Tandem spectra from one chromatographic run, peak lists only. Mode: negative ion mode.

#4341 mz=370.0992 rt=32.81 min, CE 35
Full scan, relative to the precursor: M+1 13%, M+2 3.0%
```text
- 306.691; 100
- 262.877; 71
- 324.241; 18
- 147.051; 15
- 283.024; 11
- 205.130; 7
- 120.019; 7
- 220.825; 6
- 352.304; 6
- 162.911; 5
- 265.133; 4
- 137.024; 3
- 161.997; 3
- 235.173; 3
- 187.090; 3
- 134.890; 3
- 295.158; 3
- 120.975; 3
- 239.023; 2
- 323.044; 2
- 238.123; 2
- 180.143; 2
- 272.164; 2
- 284.180; 2
- 208.042; 1
- 202.091; 1
- 328.189; 1
- 230.140; 1
- 350.108; 1
- 107.052; 1
```

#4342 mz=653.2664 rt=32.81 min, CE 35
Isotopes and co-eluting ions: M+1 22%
```text
- 609.291; 100
- 344.883; 36
- 301.221; 22
- 578.813; 22
- 611.158; 17
- 509.096; 16
```

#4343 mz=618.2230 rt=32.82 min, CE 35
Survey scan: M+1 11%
```text
- 599.318; 100
- 600.354; 91
- 262.828; 46
- 306.827; 40
- 572.453; 38
- 512.515; 30
- 486.962; 25
- 502.562; 23
- 574.140; 19
- 559.015; 19
- 503.195; 16
- 308.959; 15
- 472.414; 15
- 531.747; 14
- 310.260; 13
- 263.792; 13
- 542.840; 11
- 455.046; 11
- 353.084; 11
- 583.204; 10
- 528.365; 10
- 442.878; 9
- 395.193; 9
- 244.824; 9
- 536.797; 8
- 570.468; 7
- 571.155; 6
- 445.032; 5
- 546.573; 5
- 569.617; 4
- 496.416; 4
- 597.059; 4
- 495.410; 4
- 437.063; 4
- 254.168; 4
- 265.088; 3
```

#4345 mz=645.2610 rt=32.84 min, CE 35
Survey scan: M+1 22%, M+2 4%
```text
- 627.314; 100
- 469.315; 87
- 307.105; 16
- 451.364; 9
- 585.309; 6
- 565.315; 4
- 583.271; 4
- 609.418; 3
- 539.440; 3
- 527.495; 2
- 509.350; 1
- 591.467; 1
```

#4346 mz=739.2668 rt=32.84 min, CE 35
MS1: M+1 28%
```text
- 431.223; 100
- 695.309; 3
- 262.988; 3
- 721.333; 2
- 306.171; 2
- 306.929; 1
```

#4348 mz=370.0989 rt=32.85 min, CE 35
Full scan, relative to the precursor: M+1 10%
```text
- 306.870; 100
- 263.052; 98
- 305.952; 17
- 352.289; 15
- 283.087; 8
- 205.031; 8
- 324.089; 7
- 235.224; 6
- 120.061; 5
- 249.248; 4
- 163.067; 4
- 147.007; 4
- 281.923; 4
- 221.188; 4
- 187.001; 3
- 238.860; 3
- 135.070; 3
- 125.076; 2
- 265.084; 2
- 141.008; 2
- 246.157; 2
- 221.984; 2
- 166.926; 2
- 122.961; 2
- 181.041; 2
- 206.932; 2
- 161.970; 2
- 250.129; 2
- 211.931; 1
- 203.191; 1
- 273.296; 1
- 180.046; 1
```

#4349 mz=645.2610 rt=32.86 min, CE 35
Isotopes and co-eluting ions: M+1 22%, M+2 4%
```text
- 627.396; 100
- 469.310; 81
- 628.368; 63
- 470.378; 48
- 307.196; 13
- 451.328; 10
- 585.374; 6
- 452.434; 6
- 609.379; 5
- 308.353; 4
- 586.170; 4
- 565.263; 4
- 566.437; 4
- 610.312; 3
- 509.340; 2
- 527.295; 2
- 528.331; 2
- 431.241; 2
- 539.384; 2
- 483.315; 1
- 584.448; 1
- 487.213; 1
- 421.321; 1
- 583.427; 1
- 413.041; 1
- 484.529; 1
```

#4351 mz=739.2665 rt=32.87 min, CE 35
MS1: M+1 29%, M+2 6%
```text
- 431.226; 100
- 262.908; 4
- 306.803; 3
- 306.170; 2
```

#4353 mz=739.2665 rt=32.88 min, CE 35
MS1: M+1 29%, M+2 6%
```text
- 432.197; 100
- 431.183; 75
- 619.381; 5
- 262.893; 4
- 540.232; 3
- 696.567; 2
- 306.849; 2
- 722.354; 2
- 538.632; 2
- 361.029; 2
- 263.747; 2
- 387.112; 2
- 412.314; 2
- 611.179; 1
- 723.641; 1
- 573.398; 1
- 609.724; 1
- 259.176; 1
- 637.516; 1
```

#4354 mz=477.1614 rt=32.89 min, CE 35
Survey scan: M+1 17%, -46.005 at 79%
```text
- 431.192; 100
- 433.084; 23
- 399.150; 12
- 357.335; 11
- 329.700; 10
- 435.304; 7
- 165.140; 7
- 293.244; 7
- 345.270; 6
- 447.315; 4
- 449.051; 4
- 459.186; 4
- 227.050; 4
- 153.121; 4
- 458.446; 4
- 307.238; 3
- 270.107; 3
- 456.465; 3
- 271.007; 3
- 455.732; 3
- 415.285; 3
- 393.435; 3
- 346.150; 3
- 303.246; 2
- 457.428; 2
- 149.877; 2
- 386.268; 2
- 439.365; 2
- 284.898; 2
- 142.900; 2
- 212.919; 2
- 232.995; 2
- 397.127; 2
- 273.233; 2
- 308.314; 2
- 356.064; 1
```

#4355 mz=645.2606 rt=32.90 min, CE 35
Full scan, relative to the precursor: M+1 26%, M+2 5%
```text
- 628.339; 100
- 469.321; 85
- 627.345; 82
- 470.338; 61
- 307.153; 15
- 451.411; 14
- 585.425; 11
- 586.368; 8
- 452.383; 8
- 308.163; 6
- 610.387; 6
- 566.395; 6
- 413.304; 5
- 609.291; 4
- 583.330; 4
- 565.319; 3
- 584.347; 2
- 483.336; 2
- 539.363; 2
- 484.206; 2
- 540.399; 2
- 487.151; 1
- 431.328; 1
- 527.674; 1
- 512.226; 1
- 377.953; 1
- 412.210; 1
- 509.273; 1
```

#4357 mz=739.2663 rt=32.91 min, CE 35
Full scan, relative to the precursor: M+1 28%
```text
- 432.196; 100
- 431.211; 77
- 654.545; 8
- 696.510; 5
- 725.349; 3
- 624.362; 3
- 484.302; 3
- 386.193; 2
- 578.308; 2
- 491.423; 2
- 336.006; 2
- 448.000; 1
- 558.289; 1
- 704.449; 1
- 299.262; 1
- 564.490; 1
- 627.306; 1
- 722.045; 1
- 554.997; 1
- 703.708; 1
```

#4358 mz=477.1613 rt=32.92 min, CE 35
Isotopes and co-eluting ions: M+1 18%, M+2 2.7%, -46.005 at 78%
```text
- 431.204; 100
- 458.897; 45
- 433.270; 44
- 345.151; 39
- 456.159; 33
- 253.139; 24
- 315.113; 22
- 390.838; 16
- 179.126; 11
- 270.133; 11
- 347.242; 11
- 148.993; 10
- 418.782; 10
- 357.210; 10
- 461.162; 9
- 255.160; 8
- 358.323; 7
- 359.310; 7
- 381.224; 7
- 292.983; 6
- 447.120; 6
- 375.413; 5
- 183.181; 5
- 457.367; 5
- 440.858; 5
- 435.451; 4
- 212.149; 4
- 191.220; 4
- 369.429; 4
- 407.328; 4
- 442.225; 3
- 307.165; 3
- 305.751; 2
```

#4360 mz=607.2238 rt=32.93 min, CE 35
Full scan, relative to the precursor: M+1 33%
```text
- 431.446; 100
- 589.092; 75
- 303.126; 43
- 558.411; 40
- 361.248; 39
- 337.015; 39
- 598.575; 36
- 362.192; 33
- 452.333; 32
- 572.313; 29
- 521.347; 20
- 569.518; 20
- 520.124; 16
- 484.989; 12
- 495.375; 8
- 471.284; 7
```

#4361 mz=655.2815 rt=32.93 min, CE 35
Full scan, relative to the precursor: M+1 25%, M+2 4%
```text
- 557.110; 100
- 612.664; 91
- 626.455; 71
- 478.842; 36
```

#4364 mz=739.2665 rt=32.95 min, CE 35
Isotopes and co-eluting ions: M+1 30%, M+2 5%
```text
- 433.283; 100
- 431.381; 70
- 432.401; 26
- 565.232; 24
- 363.185; 15
- 697.681; 13
- 619.025; 12
- 596.468; 8
- 607.264; 7
- 694.281; 7
- 471.310; 6
- 637.931; 6
- 723.335; 5
- 655.652; 5
- 679.028; 5
- 555.844; 4
- 264.106; 3
- 264.900; 3
- 653.251; 3
- 611.084; 2
```

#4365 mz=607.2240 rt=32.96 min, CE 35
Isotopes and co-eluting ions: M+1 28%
```text
- 475.392; 100
- 558.284; 75
- 516.518; 74
- 383.292; 43
- 324.311; 41
- 387.281; 34
- 233.053; 34
- 570.159; 33
- 378.397; 27
- 589.412; 25
- 517.265; 23
- 509.430; 22
- 520.499; 19
- 235.174; 19
- 455.410; 18
- 174.038; 12
```

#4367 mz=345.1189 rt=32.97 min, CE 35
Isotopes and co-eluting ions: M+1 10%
```text
- 299.140; 100
- 183.166; 1
```

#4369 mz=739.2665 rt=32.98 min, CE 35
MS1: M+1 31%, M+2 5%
```text
- 433.211; 100
- 432.320; 51
- 431.359; 42
- 667.291; 14
- 305.713; 13
- 659.374; 13
- 654.991; 13
- 515.601; 11
- 603.298; 9
- 724.709; 8
- 723.281; 7
- 647.154; 7
- 655.693; 6
- 697.501; 5
- 381.073; 4
- 685.271; 4
- 693.598; 3
- 654.204; 3
- 620.310; 3
- 625.505; 3
- 731.337; 2
- 264.050; 2
- 263.082; 2
- 520.306; 1
```

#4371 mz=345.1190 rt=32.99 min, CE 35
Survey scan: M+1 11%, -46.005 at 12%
```text
- 299.220; 100
- 301.230; 2
- 183.088; 1
- 285.172; 1
```

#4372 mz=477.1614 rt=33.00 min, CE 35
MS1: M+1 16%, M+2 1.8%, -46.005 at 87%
```text
- 460.449; 100
- 357.110; 58
- 456.339; 52
- 316.204; 50
- 443.444; 30
- 337.142; 29
- 309.306; 26
- 432.460; 21
- 236.061; 20
- 340.203; 20
- 345.297; 19
- 434.227; 19
- 461.233; 17
- 414.494; 17
- 298.052; 15
- 306.141; 14
- 419.706; 13
- 239.277; 13
- 418.423; 12
- 392.221; 12
- 255.049; 11
- 146.928; 8
- 299.162; 8
- 359.155; 7
- 315.350; 6
- 259.247; 5
```

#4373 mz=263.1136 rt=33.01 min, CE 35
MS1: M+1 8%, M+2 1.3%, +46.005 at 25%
```text
- 176.885; 100
- 206.222; 97
- 96.861; 77
- 245.984; 72
- 182.196; 72
- 217.921; 71
- 177.893; 58
- 250.153; 35
- 175.064; 28
- 204.985; 26
- 164.015; 24
- 229.827; 20
- 235.984; 17
```

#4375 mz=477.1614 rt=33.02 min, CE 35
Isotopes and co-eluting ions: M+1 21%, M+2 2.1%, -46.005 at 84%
```text
- 459.889; 100
- 305.882; 27
- 392.390; 26
- 357.025; 19
- 360.263; 18
- 273.311; 16
- 388.390; 16
- 442.115; 13
- 253.128; 13
- 394.281; 12
- 431.150; 12
- 436.096; 11
- 363.257; 10
- 241.223; 9
- 160.937; 8
- 322.302; 8
- 457.718; 8
- 332.070; 7
- 434.891; 7
- 345.319; 5
- 434.234; 5
- 292.878; 5
- 416.829; 5
- 153.902; 5
- 406.173; 5
- 391.190; 5
- 431.781; 4
- 275.245; 3
- 168.942; 3
- 281.060; 2
```

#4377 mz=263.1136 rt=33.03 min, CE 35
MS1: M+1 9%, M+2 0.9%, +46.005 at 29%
```text
- 218.078; 100
- 96.888; 77
- 247.088; 54
- 219.998; 43
- 246.210; 24
- 235.086; 22
- 232.045; 13
```

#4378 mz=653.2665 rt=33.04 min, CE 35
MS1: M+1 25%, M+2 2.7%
```text
- 345.124; 100
- 609.051; 39
- 531.105; 34
- 608.126; 26
- 386.341; 26
- 359.346; 22
- 611.678; 20
- 532.162; 17
- 300.972; 17
- 635.206; 14
- 521.217; 13
- 567.372; 10
- 477.066; 9
- 621.340; 7
- 240.993; 4
```

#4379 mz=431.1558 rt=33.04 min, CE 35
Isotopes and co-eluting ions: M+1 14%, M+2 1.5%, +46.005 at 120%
```text
- 299.135; 100
- 148.908; 82
- 191.049; 36
- 300.165; 29
- 130.983; 28
- 143.022; 9
- 250.970; 9
- 220.832; 9
- 178.924; 9
- 150.048; 8
- 160.827; 7
- 125.008; 7
- 233.148; 5
- 293.136; 5
- 413.486; 2
- 251.909; 2
- 233.984; 2
- 346.107; 2
- 192.058; 2
- 131.865; 2
- 414.392; 1
- 311.073; 1
- 137.029; 1
- 388.061; 1
- 395.475; 1
- 294.238; 1
```

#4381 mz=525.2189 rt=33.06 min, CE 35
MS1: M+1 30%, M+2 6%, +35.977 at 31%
```text
- 335.131; 100
- 507.404; 100
- 465.417; 25
- 506.405; 21
- 489.339; 17
- 484.795; 12
- 174.971; 10
- 349.245; 10
- 479.412; 7
- 157.070; 7
- 275.219; 5
- 481.262; 5
- 353.287; 4
- 331.320; 4
- 419.168; 4
- 345.204; 3
- 215.220; 3
- 160.987; 2
- 193.092; 2
- 447.338; 2
- 387.418; 2
- 464.262; 2
- 239.223; 2
- 471.167; 2
- 263.002; 1
- 505.279; 1
```

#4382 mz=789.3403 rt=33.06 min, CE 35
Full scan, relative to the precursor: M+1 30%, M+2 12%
```text
- 481.296; 100
- 357.185; 4
- 319.136; 3
- 703.383; 2
- 349.034; 2
- 286.080; 2
- 301.075; 1
- 645.050; 1
- 262.912; 1
- 701.154; 1
- 654.523; 1
```

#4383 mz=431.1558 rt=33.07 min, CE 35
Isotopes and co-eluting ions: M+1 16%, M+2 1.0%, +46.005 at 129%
```text
- 299.161; 100
- 148.909; 74
- 300.164; 33
- 191.060; 31
- 131.021; 26
- 178.931; 10
- 250.999; 10
- 233.019; 7
- 293.095; 6
- 160.888; 6
- 149.868; 6
- 220.808; 4
- 191.955; 3
- 125.021; 3
- 413.135; 3
- 132.006; 3
- 161.993; 2
- 143.020; 2
- 346.157; 1
- 387.994; 1
- 252.187; 1
```

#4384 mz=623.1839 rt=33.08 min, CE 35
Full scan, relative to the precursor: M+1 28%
```text
- 328.156; 100
- 327.199; 93
- 605.408; 91
- 404.417; 29
- 534.336; 27
- 577.852; 27
- 491.238; 25
- 412.137; 21
- 503.504; 20
- 574.554; 20
- 579.413; 19
- 606.354; 18
- 329.349; 18
- 460.390; 17
- 302.214; 11
- 378.289; 11
- 463.105; 10
- 535.408; 8
- 276.822; 8
- 461.449; 7
- 434.314; 6
- 523.376; 6
- 507.812; 5
- 578.539; 5
- 333.293; 5
- 299.275; 5
- 604.679; 4
- 563.557; 4
- 408.215; 4
- 564.177; 4
```

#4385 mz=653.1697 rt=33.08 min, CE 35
```text
- 609.370; 100
- 608.736; 35
- 258.950; 18
- 498.235; 15
- 634.642; 12
- 344.844; 11
- 343.222; 10
- 297.094; 9
- 505.197; 9
- 532.618; 6
```

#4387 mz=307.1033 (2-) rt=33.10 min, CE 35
```text
- 189.026; 100
- 227.104; 41
- 244.931; 40
- 289.309; 40
- 215.098; 37
- 118.966; 32
- 97.005; 28
- 136.128; 26
- 232.941; 21
- 137.194; 16
- 217.024; 16
- 287.128; 13
- 225.136; 13
- 145.135; 10
- 146.955; 7
- 113.041; 7
- 230.750; 5
- 219.266; 5
- 151.022; 3
```

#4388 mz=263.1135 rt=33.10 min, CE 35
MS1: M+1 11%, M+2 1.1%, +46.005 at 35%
```text
- 245.148; 100
- 96.912; 80
- 144.915; 28
- 98.874; 25
- 183.143; 20
- 200.996; 19
- 220.061; 17
- 162.850; 11
- 219.257; 10
- 229.145; 9
- 205.097; 8
- 235.262; 8
- 203.253; 8
- 185.976; 8
- 170.967; 6
- 227.194; 6
```

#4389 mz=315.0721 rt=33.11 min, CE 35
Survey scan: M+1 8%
```text
- 152.936; 100
- 109.022; 3
- 135.001; 3
- 241.124; 3
```

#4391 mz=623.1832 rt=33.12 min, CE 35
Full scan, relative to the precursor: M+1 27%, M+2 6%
```text
- 328.244; 100
- 605.502; 54
- 432.262; 39
- 327.250; 33
- 537.295; 24
- 431.326; 21
- 378.383; 19
- 579.362; 14
- 509.307; 14
- 577.263; 11
- 563.356; 11
- 578.293; 10
- 521.555; 10
- 580.402; 9
- 359.038; 9
- 460.197; 8
- 389.260; 7
- 381.090; 7
- 174.930; 7
- 604.367; 7
- 477.126; 6
- 561.568; 6
- 315.050; 6
- 179.976; 5
- 455.137; 5
- 329.182; 5
- 590.324; 4
- 270.213; 4
- 347.305; 4
- 369.101; 3
- 414.233; 3
- 211.053; 3
- 535.648; 3
- 525.471; 2
- 534.141; 2
- 335.223; 1
```

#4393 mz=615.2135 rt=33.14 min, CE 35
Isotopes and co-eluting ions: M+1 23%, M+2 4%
```text
- 597.406; 100
- 553.344; 97
- 499.396; 72
- 435.270; 42
- 596.415; 32
- 523.017; 30
- 554.401; 27
- 585.577; 25
- 486.100; 22
- 227.047; 18
- 525.407; 18
- 383.034; 10
- 571.244; 9
```

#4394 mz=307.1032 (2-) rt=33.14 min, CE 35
```text
- 289.138; 100
- 96.688; 81
- 135.920; 80
- 192.140; 74
- 263.075; 69
- 136.913; 52
- 189.180; 50
- 179.890; 48
- 215.056; 48
- 217.102; 39
- 173.050; 30
- 195.402; 26
- 264.378; 22
- 288.499; 18
- 191.341; 15
- 145.068; 14
- 218.818; 13
- 197.197; 13
- 183.983; 12
- 273.204; 11
- 100.937; 11
- 176.969; 10
- 201.185; 8
- 289.806; 8
- 148.194; 6
- 287.887; 5
- 127.155; 4
```

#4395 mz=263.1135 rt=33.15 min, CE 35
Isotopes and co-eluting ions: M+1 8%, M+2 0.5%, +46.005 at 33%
```text
- 245.007; 100
- 248.217; 73
- 97.001; 55
- 189.173; 36
- 120.950; 19
- 140.904; 17
- 204.141; 15
- 201.036; 14
- 176.048; 11
- 141.981; 10
- 203.253; 9
- 174.995; 9
```

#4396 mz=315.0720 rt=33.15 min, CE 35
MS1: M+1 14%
```text
- 152.939; 100
- 135.027; 4
- 109.034; 4
- 241.012; 1
```

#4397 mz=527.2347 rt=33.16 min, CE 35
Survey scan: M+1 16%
```text
- 509.496; 100
- 347.186; 81
- 364.936; 46
- 481.353; 38
- 483.237; 38
- 285.237; 18
- 383.224; 17
- 508.114; 16
- 437.252; 13
- 336.280; 13
- 465.142; 12
- 251.139; 11
- 203.048; 10
- 277.243; 10
- 226.886; 10
- 337.227; 9
- 451.547; 8
- 441.237; 8
- 429.170; 7
- 395.416; 7
- 466.186; 6
- 482.017; 5
- 290.057; 5
- 507.334; 5
- 407.443; 5
- 317.069; 5
- 189.135; 5
- 421.275; 4
- 510.397; 4
- 379.149; 4
- 154.874; 4
- 491.574; 4
- 311.283; 4
- 323.089; 3
- 158.971; 3
- 443.248; 3
```

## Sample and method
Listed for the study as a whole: Petroselinum crispum, blank sample
MS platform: LTQ-FT (Thermo Fisher Scientific)
Sample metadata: treatment: cultivation shelf grown; organism: Petroselinum crispum; cultivar: Paramount; tissue: shoot
Data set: LC-MS analysis of parsley
